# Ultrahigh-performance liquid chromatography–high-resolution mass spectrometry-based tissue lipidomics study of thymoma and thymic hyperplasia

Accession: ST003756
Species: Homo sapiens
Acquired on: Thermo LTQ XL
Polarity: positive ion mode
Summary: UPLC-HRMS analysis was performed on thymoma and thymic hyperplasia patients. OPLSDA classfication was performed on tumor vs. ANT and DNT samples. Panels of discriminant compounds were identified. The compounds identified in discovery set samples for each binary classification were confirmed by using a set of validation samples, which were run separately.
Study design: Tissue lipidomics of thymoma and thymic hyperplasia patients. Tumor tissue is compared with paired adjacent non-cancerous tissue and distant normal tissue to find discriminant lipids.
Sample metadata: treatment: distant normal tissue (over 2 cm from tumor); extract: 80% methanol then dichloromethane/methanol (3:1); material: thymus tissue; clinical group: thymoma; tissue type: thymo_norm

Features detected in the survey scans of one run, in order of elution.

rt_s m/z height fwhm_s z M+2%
974 724.716 3.8e3 21 - -
974 161.070 2.8e3 14 - -
975 884.768 1.8e4 8 1 -
975 680.689 3.9e3 17 - -
975 117.101 3.1e3 13 - -
975 130.122 3.0e3 32 - -
976 856.736 3.2e4 8 1 -
976 882.751 1.8e4 9 1 -
976 910.782 1.2e4 6 1 -
976 180.101 3.2e3 25 - -
976 876.800 3.0e3 6 - -
978 948.799 3.9e4 7 1 24
978 771.644 1.2e4 7 1 -
978 745.629 4.3e3 6 - -
978 787.616 3.5e3 6 1 -
978 1138.916 3.1e3 6 - -
978 698.663 3.0e3 19 - -
978 692.688 2.9e3 9 - -
978 976.814 2.8e3 11 1 -
978 972.853 2.6e3 7 - -
979 836.731 7.2e3 7 1 -
979 794.744 4.8e3 16 - -
979 228.990 4.1e3 27 - -
979 203.052 3.3e3 19 - -
980 823.676 2.5e4 7 1 12
980 797.660 1.9e4 7 1 14
980 813.634 7.2e3 7 1 -
980 862.747 5.4e3 7 - -
980 162.148 4.3e3 14 - -
980 923.763 3.8e3 14 - -
980 925.721 3.2e3 7 - -
981 839.650 9.8e3 7 1 -
981 724.679 5.7e3 16 - -
981 158.081 5.2e3 16 - -
981 146.080 3.7e3 18 - -
981 227.164 2.9e3 9 - -
982 768.691 1.4e4 13 - -
982 198.694 8.6e3 8 - -
982 902.815 3.3e3 9 - -
983 849.691 3.1e4 7 1 17
983 863.748 4.8e3 8 - -
983 810.751 4.4e3 6 - -
983 280.096 3.0e3 6 - -
983 865.666 1.3e4 7 1 -
983 922.765 8.7e3 4 - -
983 748.716 4.3e3 15 1 -
983 618.259 4.2e3 5 - -
983 211.187 3.7e3 6 - -
983 241.509 3.0e3 4 - -
984 940.793 3.5e3 12 1 -
984 712.679 3.4e3 14 - -
984 283.282 2.9e3 10 - -
984 694.705 2.7e3 13 - -
985 901.722 4.9e4 8 1 23
985 875.707 2.7e4 11 1 -
985 917.695 2.3e4 9 1 20
985 196.803 1.4e4 20 - -
985 844.704 1.0e4 7 1 -
985 1097.378 7.7e3 9 1 46
985 879.743 5.3e3 5 1 -
985 121.125 3.9e3 10 - -
985 174.127 3.3e3 84 - -
985 685.200 3.2e3 26 - -
985 393.290 3.1e3 53 - -
985 853.765 2.9e3 11 - -
985 131.117 2.7e3 31 - -
985 160.133 2.6e3 24 - -
986 102.757 8.0e4 8 - -
986 754.690 5.9e4 14 - -
986 102.869 4.9e4 8 - -
986 1068.344 3.8e4 8 1 79
986 891.681 1.4e4 11 1 -
986 897.743 1.3e4 10 1 -
986 102.980 8.5e3 6 - -
986 1072.340 8.4e3 9 1 -
986 953.832 7.5e3 10 1 -
986 980.858 6.4e3 7 1 -
986 224.195 6.1e3 8 - -
986 756.695 6.0e3 11 - -
986 1096.376 5.3e3 8 - -
986 938.799 5.0e3 5 - -
986 912.785 4.5e3 13 - -
986 965.997 3.9e3 8 - -
986 217.691 3.7e3 8 - -
986 224.446 3.6e3 7 - -
986 660.637 3.6e3 13 - -
986 738.730 3.6e3 15 - -
986 305.078 3.5e3 23 - -
987 946.782 3.6e4 7 1 13
987 897.721 1.1e4 6 - -
987 908.767 7.0e3 12 1 -
987 914.776 6.7e3 9 - -
987 632.631 4.9e3 28 - -
987 898.840 4.2e3 8 - -
987 937.796 3.9e3 5 - -
987 307.054 3.9e3 20 - -
987 188.127 3.3e3 12 - -
987 114.054 2.9e3 29 - -
987 359.010 2.7e3 13 - -
987 1142.257 2.7e3 14 - -
